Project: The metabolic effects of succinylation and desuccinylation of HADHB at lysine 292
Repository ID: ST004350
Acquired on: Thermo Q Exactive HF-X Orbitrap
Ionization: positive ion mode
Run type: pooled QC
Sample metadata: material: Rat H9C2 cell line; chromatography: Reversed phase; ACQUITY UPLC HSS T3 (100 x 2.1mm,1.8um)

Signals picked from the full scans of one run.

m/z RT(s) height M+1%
106.0654 80 9.7e5 -
109.0765 80 9.2e5 -
210.0093 80 8.1e5 -
323.0692 81 8.3e6 24
176.0659 81 4.8e6 -
283.1649 81 3.1e6 -
242.1000 81 1.8e6 -
201.0882 81 1.6e6 -
220.0638 81 1.5e6 -
210.1287 81 1.4e6 -
82.9455 81 1.4e6 -
262.1647 81 1.4e6 -
174.9535 81 1.3e6 -
228.1288 81 9.9e5 -
270.9335 81 9.2e5 -
208.1126 81 5.3e6 22
220.1182 81 4.9e6 -
153.0405 81 3.8e6 -
110.0603 81 2.5e6 -
314.0921 81 2.2e6 -
369.3508 81 2.1e6 -
183.1102 81 2.1e6 -
218.9843 81 1.7e6 -
130.0326 81 1.6e6 -
96.0452 81 1.5e6 -
100.9888 81 1.3e6 -
121.1013 81 1.2e6 -
307.1229 81 1.2e6 -
157.0851 81 1.1e6 -
249.0542 81 1.1e6 -
129.0658 81 9.7e5 -
248.1056 81 9.7e5 -
192.7883 82 9.0e6 39
271.0917 82 5.9e6 14
381.2137 82 2.2e6 -
214.0249 82 1.2e6 -
205.4371 82 1.2e6 -
153.0110 82 1.1e6 -
132.0830 82 1.1e6 -
180.1177 82 1.0e6 -
187.0647 82 8.9e5 -
234.1337 82 7.6e5 -
227.1261 83 8.9e6 -
300.6771 83 5.4e6 38
445.1205 83 3.1e6 -
288.6790 83 3.0e6 -
452.2526 83 2.6e6 37
217.1547 83 2.4e6 -
658.8902 83 1.8e6 -
203.0526 83 9.7e5 -
391.2832 83 9.3e5 -
256.2640 83 9.1e5 -
243.0737 83 7.8e5 -
189.1235 84 6.2e6 -
203.0818 84 4.5e6 -
119.0900 84 2.1e6 -
127.0503 84 1.8e6 -
253.1182 84 1.0e6 -
343.1443 84 8.9e5 -
147.1129 84 7.5e6 -
234.9570 84 4.1e6 -
280.1630 84 3.2e6 -
198.0197 84 1.1e6 -
192.0954 84 1.0e6 -
169.9776 84 9.6e5 -
307.0626 84 9.4e5 -
116.9949 84 9.3e5 -
98.9771 84 8.0e5 -
199.1689 85 3.5e6 -
172.9565 85 3.5e6 -
285.0824 85 1.2e6 -
201.6390 85 1.2e6 -
137.6102 85 1.0e6 -
158.0813 85 8.1e5 -
149.0157 85 7.6e5 -
88.0794 85 7.0e5 -
158.9862 86 9.0e5 -
219.1744 86 8.8e5 -
169.0858 86 7.1e5 -
151.0968 87 5.4e6 -
198.0037 87 3.0e6 -
168.1234 87 2.2e6 -
656.2842 87 1.8e6 -
243.4814 87 1.2e6 -
171.1006 87 1.1e6 -
189.0522 87 9.8e5 -
161.0960 87 8.9e5 -
310.1144 87 8.4e5 -
162.0583 87 1.0e7 8
231.0833 87 1.2e6 -
294.9775 87 1.1e6 -
313.2351 87 9.7e5 -
205.0970 87 7.3e5 -
237.9783 87 7.0e5 -
151.0052 88 1.2e6 -
197.0788 88 8.7e5 -
97.0401 88 8.2e5 -
95.0688 88 7.8e5 -
389.1300 89 2.6e6 26
346.0907 89 1.9e6 -
247.1289 89 1.4e6 -
256.7890 89 1.1e6 -
612.1817 89 7.6e5 -
113.9639 90 4.1e6 -
286.7903 90 4.0e6 37
161.0185 90 3.3e6 -
224.1282 90 3.1e6 -
186.1181 90 2.5e6 -
112.0760 90 9.9e5 -
183.0625 90 8.7e5 -
227.0456 90 7.9e5 -
290.0849 90 8.9e6 12
90.5265 90 6.8e6 -
219.1340 90 2.8e6 -
610.1785 90 1.5e6 -
94.1039 90 1.3e6 -
299.0614 90 1.2e6 -
143.0701 90 1.0e6 -
506.2024 90 1.0e6 -
378.1333 91 5.2e6 -
236.9570 91 1.3e6 -
217.1800 91 1.3e6 -
144.0239 91 1.1e6 -
115.0948 91 1.1e6 -
207.6390 91 1.0e6 -
266.9622 91 1.0e6 -
206.9917 91 9.8e5 -
119.0354 92 2.6e6 -
610.1866 92 1.6e6 -
85.0653 92 1.5e6 -
102.0378 92 9.2e5 -
195.0648 93 5.0e6 -
519.1363 93 2.0e6 -
164.0423 93 2.0e6 -
190.0498 93 1.3e6 -
269.2513 93 1.3e6 -
188.1280 93 9.2e5 -
183.0807 93 7.1e6 17
150.0551 93 1.8e6 -
249.1261 93 1.5e6 -
102.5359 93 1.2e6 -
112.8960 93 9.5e5 -
161.0807 93 9.3e5 -
144.1019 93 8.4e5 -
85.0765 94 4.4e6 -
233.1500 94 3.0e6 -
101.0715 94 2.5e6 -
260.1607 94 2.5e6 -
113.0601 94 2.1e6 -
379.1359 94 1.0e6 -
109.0453 94 1.0e6 -
113.0713 94 9.8e5 -
99.0557 94 9.5e5 -
146.0192 94 9.0e5 -
181.1221 94 8.9e5 -
537.1659 94 8.2e5 -
447.1180 94 7.9e5 -
97.5148 94 7.8e5 -
529.9816 95 1.5e6 -
85.5907 95 1.3e6 -
105.0339 95 1.0e6 -
179.0482 95 8.2e5 -
429.0895 95 7.2e5 -
116.0531 96 3.8e6 -
204.9950 96 1.3e6 -
310.1133 96 8.8e5 -
113.0170 96 7.1e5 -
100.1125 96 1.6e6 -
156.1384 96 8.4e5 -
152.9949 96 7.9e5 -
81.5212 97 5.5e6 -
169.0602 97 8.6e5 -
97.0401 97 8.4e5 -
84.0580 98 1.2e6 -
187.0647 98 1.1e6 -
127.1118 99 1.9e6 -
121.1014 99 1.2e6 -
164.0297 99 1.1e6 -
131.0542 99 9.5e5 -
222.1123 99 9.2e5 -
131.1179 99 4.4e6 -
195.0053 99 2.9e6 -
82.5377 99 1.4e6 -
152.0164 99 1.3e6 -
122.0604 99 1.3e6 -
258.1630 99 1.3e6 -
251.0003 99 1.2e6 -
135.1169 99 1.2e6 -
193.9302 99 1.1e6 -
83.0862 99 7.9e5 -
335.2797 99 7.3e5 -
186.0340 100 7.7e6 -
173.9847 100 3.4e6 -
208.0051 100 2.5e6 -
128.0710 100 2.4e6 -
111.0920 100 1.2e6 -
164.0737 101 4.8e6 -
85.0765 101 3.6e6 -
129.0545 101 1.9e6 -
85.5908 101 1.8e6 -
